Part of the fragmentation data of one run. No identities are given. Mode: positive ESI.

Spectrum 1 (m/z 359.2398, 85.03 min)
m/z (Th) = 175.075 179.100 187.093 213.191 275.318 277.154 287.254 299.098 301.118 303.314 313.331 316.979 341.355 342.296
I(rel) = 84 106 72 116 85 92 98 218 139 93 124 318 999 122

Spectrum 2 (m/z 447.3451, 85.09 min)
m/z (Th) = 83.027 85.064 99.041 141.042 148.942 166.927 287.079 289.139 307.135 387.230 389.284 429.349 430.414 431.184
I(rel) = 22 280 240 918 101 23 16 999 451 36 27 93 22 36

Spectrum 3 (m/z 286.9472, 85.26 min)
m/z (Th) = 104.992 125.000 129.016 139.852 160.977 177.067 204.860 204.957 205.044 213.109 224.964 261.758
I(rel) = 999 17 10 10 14 141 13 21 23 14 20 11

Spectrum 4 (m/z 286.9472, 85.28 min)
m/z (Th) = 104.906 155.126 177.079 204.956 226.108 226.999 228.029 228.990 243.194 245.114 255.153 268.150 269.103 270.134
I(rel) = 999 107 115 161 98 205 72 200 98 69 69 149 464 136

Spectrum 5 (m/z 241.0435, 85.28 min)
m/z (Th) = 139.968 139.997 158.008 163.968 163.997 177.009 180.995 181.024 181.170 181.979 182.008 182.992 187.004 199.034
I(rel) = 215 865 74 225 433 106 188 797 116 999 97 540 68 95

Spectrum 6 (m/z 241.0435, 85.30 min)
m/z (Th) = 123.054 180.121 181.018 181.972 183.145 185.155 195.150 197.182 198.112 199.122 205.212 222.252 223.183 224.261
I(rel) = 28 78 999 542 83 23 62 30 22 95 122 108 500 33

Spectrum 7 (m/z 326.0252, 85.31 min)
m/z (Th) = 98.984 133.085 163.034 174.991 197.078 216.989 223.995 224.979 233.036 249.974 266.005 266.987 267.011 267.993
I(rel) = 135 19 30 32 20 27 231 533 46 116 137 999 180 61

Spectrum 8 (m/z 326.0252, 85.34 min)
m/z (Th) = 122.998 133.114 136.958 183.042 197.120 245.041 250.997 253.103 266.114 267.069 285.231 308.370 309.318 318.211
I(rel) = 54 54 61 55 119 93 432 70 59 999 85 169 250 56

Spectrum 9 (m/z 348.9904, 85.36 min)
m/z (Th) = 247.275 264.094 266.985 273.195 275.135 289.272 290.163 291.118 303.331 305.300 307.085 313.240 331.227 332.263
I(rel) = 64 64 220 88 69 248 60 118 90 95 76 55 999 157

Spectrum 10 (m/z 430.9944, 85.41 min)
m/z (Th) = 98.984 104.992 121.101 149.044 184.986 208.953 210.950 311.294 312.298 316.924 342.011 343.017 361.028 398.798
I(rel) = 999 395 24 33 28 212 96 854 157 41 30 67 30 27

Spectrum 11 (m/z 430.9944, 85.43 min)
m/z (Th) = 236.993 311.299 312.341 318.864 320.904 343.032 349.001 371.086 372.289 373.099 395.315 412.491 413.335 414.215
I(rel) = 185 999 220 476 711 191 405 249 104 190 143 221 609 146

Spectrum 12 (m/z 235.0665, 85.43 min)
m/z (Th) = 108.926 114.952 116.967 130.983 132.963 156.999 175.010 175.112 176.024 179.107 193.020 216.139 217.195 235.068
I(rel) = 19 74 23 16 204 155 48 14 15 42 999 13 20 107

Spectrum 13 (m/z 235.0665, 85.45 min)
m/z (Th) = 137.058 138.023 149.063 157.016 175.016 176.038 177.146 179.160 189.080 192.090 193.003 199.090 217.166 218.137
I(rel) = 20 39 22 23 160 49 49 60 43 39 999 45 265 24

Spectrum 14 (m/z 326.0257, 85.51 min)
m/z (Th) = 222.994 223.978 224.979 233.165 248.973 265.005 266.006 266.989
I(rel) = 33 75 326 13 18 25 396 999

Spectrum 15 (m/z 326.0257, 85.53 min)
m/z (Th) = 181.069 233.179 241.033 244.004 262.996 265.083 266.001 267.104 268.158 283.224 284.157 307.224 308.210 309.253
I(rel) = 75 47 52 51 65 164 999 307 70 47 48 325 453 189

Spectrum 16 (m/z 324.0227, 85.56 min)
m/z (Th) = 138.000 179.027 222.976 224.978 235.131 239.000 264.003 264.987 265.086
I(rel) = 12 12 399 11 10 52 393 999 10

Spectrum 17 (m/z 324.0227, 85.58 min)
m/z (Th) = 179.054 180.111 181.013 238.967 249.215 264.106 265.080 266.145 268.167 281.199 282.082 305.222 306.264 307.235
I(rel) = 113 81 62 111 85 438 264 143 72 86 91 535 999 202

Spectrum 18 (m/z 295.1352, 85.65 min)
m/z (Th) = 123.092 137.026 177.162 179.036 207.177 221.063 223.146 235.134 237.120 249.143 259.214 267.237 277.093 278.093
I(rel) = 54 87 57 126 88 72 59 287 319 73 123 58 999 148

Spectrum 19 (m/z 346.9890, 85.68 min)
m/z (Th) = 104.144 104.992 123.080 184.987 195.028 197.894 227.991 267.335 267.906 274.114 286.979 319.298
I(rel) = 122 999 255 220 134 119 116 143 116 116 290 152

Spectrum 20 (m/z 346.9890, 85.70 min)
m/z (Th) = 186.941 231.070 250.142 262.117 264.917 285.247 286.206 287.116 289.080 301.199 305.108 319.299 329.219 330.259
I(rel) = 343 277 141 165 264 222 187 582 277 261 290 190 999 270

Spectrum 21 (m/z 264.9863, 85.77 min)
m/z (Th) = 95.085 97.101 109.101 111.117 135.117 221.992 222.977 223.978 224.979 241.988 247.242 247.972 251.983 264.987
I(rel) = 13 16 14 13 14 70 999 242 27 17 55 24 13 779

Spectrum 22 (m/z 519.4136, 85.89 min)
m/z (Th) = 93.977 169.788 277.897 309.287 335.063 452.817 459.322
I(rel) = 905 948 812 868 912 943 999

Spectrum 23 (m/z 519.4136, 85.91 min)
m/z (Th) = 387.394 413.205 433.961 437.183 445.405 459.383 460.241 461.338 476.571 477.273 483.490 501.421 502.390 510.249
I(rel) = 71 79 177 217 130 587 93 334 71 67 180 999 260 90

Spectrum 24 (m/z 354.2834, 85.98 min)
m/z (Th) = 102.970 175.021 192.154 269.038 269.958 280.223 294.117 296.169 308.286 310.228 312.147 318.246 336.255 337.257
I(rel) = 999 543 17 44 20 20 56 39 20 18 21 22 190 324

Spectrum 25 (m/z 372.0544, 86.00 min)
m/z (Th) = 259.266 287.071 290.011 290.993 309.320 312.170 313.188 314.058 315.073 327.253 353.407 354.352 355.328 356.213
I(rel) = 18 108 104 66 18 52 46 999 134 18 36 115 75 31

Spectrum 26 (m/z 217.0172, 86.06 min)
m/z (Th) = 109.067 114.154 115.114 129.104 155.069 157.048 157.956 173.078 174.984 175.948 180.192 188.202 199.069 200.119
I(rel) = 28 32 63 42 305 999 59 414 122 114 28 30 587 62

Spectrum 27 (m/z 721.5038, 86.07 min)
m/z (Th) = 105.058 117.033 165.128 184.073 185.076 207.004 248.184 349.393 379.720 400.994 415.819 501.986 554.322 700.057
I(rel) = 53 52 53 999 107 55 55 60 53 151 56 59 56 55

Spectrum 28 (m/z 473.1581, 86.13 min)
m/z (Th) = 103.075 104.992 116.968 181.084 195.036 237.083 296.943 305.092 319.110 320.964 361.157 375.162 385.935 417.219
I(rel) = 73 169 202 57 999 282 93 139 51 61 677 46 46 884

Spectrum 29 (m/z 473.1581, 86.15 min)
m/z (Th) = 195.007 237.013 315.226 388.126 391.059 399.209 412.456 413.302 415.217 417.286 429.222 437.256 455.390 456.314
I(rel) = 82 999 46 59 85 35 43 122 106 741 46 69 298 113

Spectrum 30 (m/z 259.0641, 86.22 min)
m/z (Th) = 99.087 109.011 156.973 159.090 176.987 199.117 200.060 201.031 203.181 213.176 217.018 240.266 241.098 242.138
I(rel) = 60 77 493 71 220 255 68 88 74 107 999 86 727 204

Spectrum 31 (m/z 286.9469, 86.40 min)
m/z (Th) = 104.916 155.031 177.043 204.972 213.101 227.126 229.015 243.036 245.274 251.194 259.233 268.182 269.238 270.137
I(rel) = 999 64 68 146 61 127 137 62 79 46 48 85 341 136

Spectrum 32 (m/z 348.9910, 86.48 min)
m/z (Th) = 177.068 187.011 205.159 267.046 289.139 290.884 303.290 306.262 307.195 313.275 330.322 331.275 332.282 340.681
I(rel) = 80 74 82 233 232 153 175 74 97 114 118 999 90 143

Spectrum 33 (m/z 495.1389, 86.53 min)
m/z (Th) = 217.019 259.065 383.140 439.203
I(rel) = 12 999 88 350

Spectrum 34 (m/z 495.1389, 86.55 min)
m/z (Th) = 259.042 383.214 407.400 410.161 413.274 433.458 434.482 435.286 437.252 439.251 458.939 476.456 477.541 478.506
I(rel) = 999 75 28 17 54 16 26 136 32 845 15 77 197 21

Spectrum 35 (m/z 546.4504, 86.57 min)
m/z (Th) = 335.366 403.286 447.464 461.154 464.127 485.721 486.547 487.454 488.269 489.073 527.784 528.554 529.386 546.456
I(rel) = 69 59 240 167 56 104 155 63 119 66 134 442 920 999

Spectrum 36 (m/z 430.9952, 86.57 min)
m/z (Th) = 98.984 104.992 208.953 210.950 311.294 312.297 318.920 320.918 341.017 342.018 343.015 359.029 360.030 361.028
I(rel) = 999 685 500 251 723 140 36 100 38 58 92 35 35 63

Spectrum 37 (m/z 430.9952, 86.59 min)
m/z (Th) = 104.970 208.989 237.135 318.923 320.923 342.293 343.029 349.113 371.280 373.212 388.465 395.166 412.326 413.438
I(rel) = 131 140 210 500 999 115 201 317 270 325 90 135 292 632

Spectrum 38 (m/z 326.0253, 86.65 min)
m/z (Th) = 222.994 223.978 224.979 248.974 265.005 266.006 266.989 267.116
I(rel) = 40 89 441 14 23 396 999 14

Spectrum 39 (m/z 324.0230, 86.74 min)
m/z (Th) = 235.127 239.057 263.238 264.151 265.037 266.070 277.282 279.278 281.192 282.191 288.292 305.347 306.343 307.288
I(rel) = 162 200 261 685 374 160 105 118 103 110 169 965 999 255

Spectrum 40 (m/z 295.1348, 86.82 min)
m/z (Th) = 123.040 177.086 179.074 207.090 221.078 235.087 237.037 238.223 249.172 253.025 259.211 276.255 277.171 278.148
I(rel) = 73 57 87 98 81 305 332 61 83 139 95 63 999 120

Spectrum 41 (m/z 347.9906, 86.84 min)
m/z (Th) = 135.134 137.131 186.884 205.167 246.263 263.067 273.154 276.130 287.962 290.172 306.271 306.983 330.273 331.239
I(rel) = 116 69 101 140 72 161 85 87 162 81 82 152 999 420

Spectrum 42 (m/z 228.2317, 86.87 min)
m/z (Th) = 87.947 121.133 128.048 147.023 167.994 170.119 182.115 185.085 186.134 186.963 192.115 193.134 210.114 211.037
I(rel) = 67 63 705 79 739 423 175 73 265 234 232 106 999 474

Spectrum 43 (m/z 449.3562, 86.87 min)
m/z (Th) = 103.855 109.101 132.039 149.022 150.024 151.029 179.026 266.986 293.073 354.095 406.969 431.343 449.358
I(rel) = 27 29 25 47 43 41 55 66 29 24 27 26 999

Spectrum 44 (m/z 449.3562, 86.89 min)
m/z (Th) = 141.086 142.135 289.308 290.181 291.204 309.239 364.142 367.151 389.209 390.206 391.140 413.299 431.402 432.362
I(rel) = 174 161 107 221 222 93 83 202 534 138 170 106 999 190

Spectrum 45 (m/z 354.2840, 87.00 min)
m/z (Th) = 102.992 119.011 175.062 182.056 267.097 269.026 272.104 280.288 294.248 295.146 296.211 318.233 336.249 337.232
I(rel) = 999 20 497 21 37 35 34 30 61 26 43 21 204 370

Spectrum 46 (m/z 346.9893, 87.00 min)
m/z (Th) = 101.030 104.992 171.996 210.898 283.796 286.980
I(rel) = 110 999 112 123 141 311

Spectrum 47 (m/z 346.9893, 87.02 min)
m/z (Th) = 123.081 161.144 187.094 203.165 259.259 286.187 287.148 289.210 301.274 302.259 303.258 305.030 311.331 329.318
I(rel) = 116 165 255 122 187 105 472 518 119 134 124 177 252 999

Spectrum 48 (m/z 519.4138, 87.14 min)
m/z (Th) = 235.100 401.324 434.063 435.014 437.159 445.450 457.503 459.296 461.373 476.400 483.497 501.501 502.392 503.338
I(rel) = 51 62 80 75 131 105 107 397 175 50 78 999 118 60

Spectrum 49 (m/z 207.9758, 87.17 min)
m/z (Th) = 95.034 100.033 120.089 125.080 148.150 151.056 161.125 164.116 165.099 166.052 167.148 189.195 190.104 191.184
I(rel) = 118 83 119 224 253 201 131 190 554 281 432 175 999 891

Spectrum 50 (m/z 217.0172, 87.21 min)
m/z (Th) = 59.047 115.053 129.027 147.138 155.037 157.004 157.905 161.035 173.036 175.020 175.973 182.145 189.069 199.062
I(rel) = 51 105 40 54 378 999 57 60 344 105 120 51 51 431

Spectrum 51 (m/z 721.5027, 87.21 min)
m/z (Th) = 124.155 184.073 185.077 199.083 222.875 234.946 340.368 349.028 355.384 400.999 487.060 515.380 531.175 543.087
I(rel) = 45 999 106 44 51 47 47 50 48 96 59 48 56 49

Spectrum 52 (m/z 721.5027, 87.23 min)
m/z (Th) = 184.004 397.367 537.563 575.617 636.173 637.223 639.286 660.566 661.545 662.562 663.478 702.848 703.718 704.543
I(rel) = 218 173 229 174 336 219 451 201 736 186 474 539 999 314

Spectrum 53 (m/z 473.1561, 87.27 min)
m/z (Th) = 103.075 104.992 116.968 123.042 195.036 197.077 227.043 234.922 237.083 267.122 296.941 305.093 361.156 417.218
I(rel) = 131 115 166 67 999 44 57 49 329 84 109 149 614 801

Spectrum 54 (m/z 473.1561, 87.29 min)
m/z (Th) = 195.043 237.050 311.192 367.203 388.212 391.165 413.382 414.384 415.271 417.300 431.409 454.532 455.444 456.339
I(rel) = 125 999 38 50 62 92 126 74 96 807 39 128 319 99

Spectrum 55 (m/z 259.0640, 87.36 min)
m/z (Th) = 89.953 156.985 175.160 177.102 185.144 198.200 199.083 201.106 203.168 215.115 216.173 217.019 241.216 242.271
I(rel) = 57 344 104 248 65 88 301 121 77 72 122 999 406 233

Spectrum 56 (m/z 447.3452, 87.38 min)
m/z (Th) = 85.021 99.040 141.000 148.944 166.980 287.140 289.041 307.119 365.141 387.338 389.194 429.358 430.369 431.145
I(rel) = 274 216 955 93 21 27 999 434 15 33 21 101 21 54

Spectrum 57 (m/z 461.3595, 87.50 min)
m/z (Th) = 104.992 117.066 123.118 149.023 222.977 255.121 269.133 312.711 313.161 367.956 373.347 401.248 443.410 461.355
I(rel) = 81 58 75 999 101 82 74 55 93 60 60 113 58 596

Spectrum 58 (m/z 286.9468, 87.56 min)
m/z (Th) = 104.912 177.082 202.252 205.068 213.087 215.058 226.288 227.112 228.892 244.211 245.084 268.319 269.277 270.092
I(rel) = 999 45 48 261 51 55 83 110 199 139 101 191 486 106

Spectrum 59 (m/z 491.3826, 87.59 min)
m/z (Th) = 270.272 403.307 407.106 409.028 429.513 431.211 432.502 433.348 447.374 449.430 455.399 473.427 474.470 482.455
I(rel) = 130 120 90 285 87 449 102 195 75 108 121 999 216 75

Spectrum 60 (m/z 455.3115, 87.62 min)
m/z (Th) = 209.190 315.229 323.246 325.136 329.319 359.072 370.128 371.150 373.095 381.248 395.231 397.127 437.356 438.352
I(rel) = 140 410 149 277 222 169 152 283 653 232 536 321 999 372

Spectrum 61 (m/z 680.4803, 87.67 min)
m/z (Th) = 537.734 568.440 595.247 596.130 598.392 599.214 606.413 620.513 621.464 622.490 624.388 644.582 662.542 663.607
I(rel) = 92 81 302 90 132 84 87 326 177 303 103 83 999 342

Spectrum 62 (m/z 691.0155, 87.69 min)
m/z (Th) = 259.138 455.417 527.060 606.292 609.526 617.481 628.789 630.897 631.709 633.004 655.715 672.678 673.572 674.534
I(rel) = 91 167 78 82 76 68 64 348 175 999 91 359 309 88

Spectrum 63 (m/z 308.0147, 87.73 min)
m/z (Th) = 178.108 223.188 233.233 247.209 248.204 249.295 250.142 263.275 264.193 266.263 267.074 289.305 290.235 291.329
I(rel) = 206 151 112 132 371 141 236 147 114 188 621 396 999 561

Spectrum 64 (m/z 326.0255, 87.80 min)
m/z (Th) = 98.984 153.070 163.034 174.992 223.995 224.979 233.036 245.149 249.974 251.047 266.005 266.987 267.011 267.993
I(rel) = 133 27 43 37 265 540 58 29 108 31 138 999 204 69

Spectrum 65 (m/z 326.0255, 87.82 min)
m/z (Th) = 133.061 183.028 197.109 245.116 250.983 253.218 266.154 267.040 267.984 269.141 285.261 308.362 309.221 310.271
I(rel) = 82 62 99 133 383 90 87 999 99 48 68 77 315 83

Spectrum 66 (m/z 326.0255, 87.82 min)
m/z (Th) = 222.994 223.978 224.979 233.165 241.042 248.974 265.005 266.006 266.989
I(rel) = 22 41 182 12 12 15 26 436 999

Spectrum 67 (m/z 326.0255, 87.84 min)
m/z (Th) = 233.235 237.177 252.199 264.993 265.968 267.116 268.192 284.203 290.349 291.226 298.250 307.321 308.216 309.216
I(rel) = 46 47 65 193 999 306 47 56 54 49 46 313 539 151

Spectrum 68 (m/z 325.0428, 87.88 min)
m/z (Th) = 181.029 193.106 237.085 242.944 251.093 263.275 265.017 266.012 267.149 283.092 289.289 306.216 307.215 308.228
I(rel) = 90 90 75 100 88 105 950 197 208 71 103 253 999 91

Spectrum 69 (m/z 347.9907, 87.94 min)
m/z (Th) = 187.054 195.136 261.194 267.058 288.268 289.270 291.170 303.334 305.159 306.239 307.058 313.366 331.278 332.260
I(rel) = 87 91 108 248 98 343 210 79 131 104 151 161 999 135

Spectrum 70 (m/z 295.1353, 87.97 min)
m/z (Th) = 123.075 137.167 178.962 193.229 207.154 221.199 233.130 235.109 237.084 253.130 259.263 267.191 277.209 278.237
I(rel) = 69 66 125 63 75 59 69 214 205 83 99 95 999 150

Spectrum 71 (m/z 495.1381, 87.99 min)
m/z (Th) = 104.992 156.960 209.079 217.018 259.065 327.078 330.248 383.141 439.203
I(rel) = 11 15 13 33 999 107 13 423 614

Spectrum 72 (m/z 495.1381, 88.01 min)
m/z (Th) = 259.060 381.380 383.260 407.454 413.194 421.426 434.450 435.313 437.357 439.260 453.370 476.479 477.412 478.376
I(rel) = 999 22 35 25 69 22 35 94 69 851 20 109 182 30

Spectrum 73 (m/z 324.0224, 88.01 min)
m/z (Th) = 179.027 222.976 239.000 264.003 264.987
I(rel) = 19 242 59 438 999

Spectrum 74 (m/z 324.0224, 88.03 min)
m/z (Th) = 123.033 137.067 235.097 239.068 264.035 264.974 266.136 277.207 280.099 288.209 296.282 305.240 306.214 307.229
I(rel) = 100 114 133 178 707 500 232 109 137 164 108 818 999 354

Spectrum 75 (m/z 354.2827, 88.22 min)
m/z (Th) = 103.010 175.080 267.105 269.083 272.021 276.113 292.161 294.114 295.035 296.166 318.217 326.201 336.285 337.322
I(rel) = 999 623 25 36 30 21 27 66 30 31 37 37 265 336

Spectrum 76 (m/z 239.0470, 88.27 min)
m/z (Th) = 116.968 117.971 134.978 135.982 138.000 156.011 162.000 179.027 180.995 182.154 195.036 196.039 197.040 222.185
I(rel) = 999 463 59 43 454 44 183 282 257 130 415 951 372 38

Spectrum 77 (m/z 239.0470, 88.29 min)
m/z (Th) = 124.100 133.131 138.115 178.134 178.997 181.089 182.145 193.151 195.016 196.016 197.032 220.278 221.153 222.131
I(rel) = 43 43 50 52 780 86 106 37 461 999 466 48 423 95

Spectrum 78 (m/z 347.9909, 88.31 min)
m/z (Th) = 204.989 209.255 234.159 246.209 256.272 263.136 266.071 288.139 290.155 304.329 319.367 329.303 330.337 331.291
I(rel) = 174 127 107 117 107 346 182 511 182 162 107 750 999 395

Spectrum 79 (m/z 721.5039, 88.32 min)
m/z (Th) = 116.848 184.073 185.077 238.957 289.755 331.995 348.711 400.991 451.535 552.636 630.616 641.570
I(rel) = 53 999 124 68 59 66 57 104 58 67 58 65

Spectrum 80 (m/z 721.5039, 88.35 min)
m/z (Th) = 183.984 574.579 579.102 589.695 597.635 636.147 637.200 639.458 661.511 663.497 677.579 702.767 703.655 704.633
I(rel) = 453 163 163 129 159 186 147 370 748 324 133 382 999 495

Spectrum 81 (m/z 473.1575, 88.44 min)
m/z (Th) = 103.075 104.992 116.967 123.040 195.036 206.960 236.231 237.083 296.944 349.285 361.155 367.174 417.218 428.097
I(rel) = 110 132 41 41 704 31 38 458 48 40 310 43 999 33

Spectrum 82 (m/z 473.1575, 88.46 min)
m/z (Th) = 195.078 237.088 385.316 388.143 391.101 399.355 412.496 413.300 415.305 417.286 437.423 454.363 455.441 456.404
I(rel) = 103 999 46 74 88 80 45 183 139 794 54 72 297 89

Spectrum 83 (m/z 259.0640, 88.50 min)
m/z (Th) = 137.180 139.087 156.915 159.030 177.071 199.201 201.118 213.234 214.771 216.190 217.034 223.185 231.200 241.249
I(rel) = 57 53 316 62 89 198 53 64 61 80 999 90 50 513

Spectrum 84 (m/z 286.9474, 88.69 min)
m/z (Th) = 104.939 155.061 177.143 205.007 211.148 226.174 227.121 228.192 228.994 244.173 245.203 268.216 269.238 270.254
I(rel) = 999 52 61 107 49 51 114 62 157 83 56 152 347 102

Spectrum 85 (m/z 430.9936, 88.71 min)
m/z (Th) = 98.984 104.992 169.930 208.953 210.950 250.185 311.294 312.298 320.920 341.017 342.017 343.014 360.029 361.027
I(rel) = 999 637 34 445 251 31 781 165 79 32 41 107 41 69

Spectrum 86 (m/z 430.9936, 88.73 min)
m/z (Th) = 104.963 237.082 311.326 312.287 318.948 320.915 343.183 349.019 371.155 373.235 395.255 412.406 413.303 414.272
I(rel) = 128 207 999 254 370 767 261 471 365 208 112 251 634 131

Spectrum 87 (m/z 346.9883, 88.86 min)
m/z (Th) = 186.978 207.110 265.084 286.872 289.095 291.009 303.228 304.293 305.112 310.363 319.224 328.296 329.240 330.205
I(rel) = 148 130 382 422 266 111 98 141 138 98 126 186 999 101

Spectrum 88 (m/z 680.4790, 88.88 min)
m/z (Th) = 537.682 595.418 597.975 599.264 620.533 621.431 622.412 623.223 624.378 637.287 644.863 645.728 662.601 663.606
I(rel) = 92 231 239 154 470 187 219 265 332 110 224 110 999 540

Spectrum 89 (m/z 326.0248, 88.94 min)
m/z (Th) = 98.984 153.070 163.034 216.988 223.995 224.979 229.101 233.036 249.974 251.046 266.005 266.987 267.012 267.993
I(rel) = 127 53 42 36 262 661 27 71 131 31 133 999 150 54

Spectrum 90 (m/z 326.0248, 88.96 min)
m/z (Th) = 132.988 136.960 197.063 244.995 250.941 253.003 266.272 267.007 269.146 285.213 291.230 308.290 309.247 318.333
I(rel) = 118 80 135 204 528 143 98 999 147 80 70 108 330 116

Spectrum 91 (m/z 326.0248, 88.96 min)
m/z (Th) = 222.993 223.978 224.979 265.005 266.006 266.989
I(rel) = 23 37 192 28 445 999

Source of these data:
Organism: Homo sapiens
Instrument: LTQ Orbitrap Velos
Run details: method: lipidomics, positive mode; treatment: MERS-CoV delta16 mutant infection; material: Calu-3 2B4 cells; time: 12 hours
Project: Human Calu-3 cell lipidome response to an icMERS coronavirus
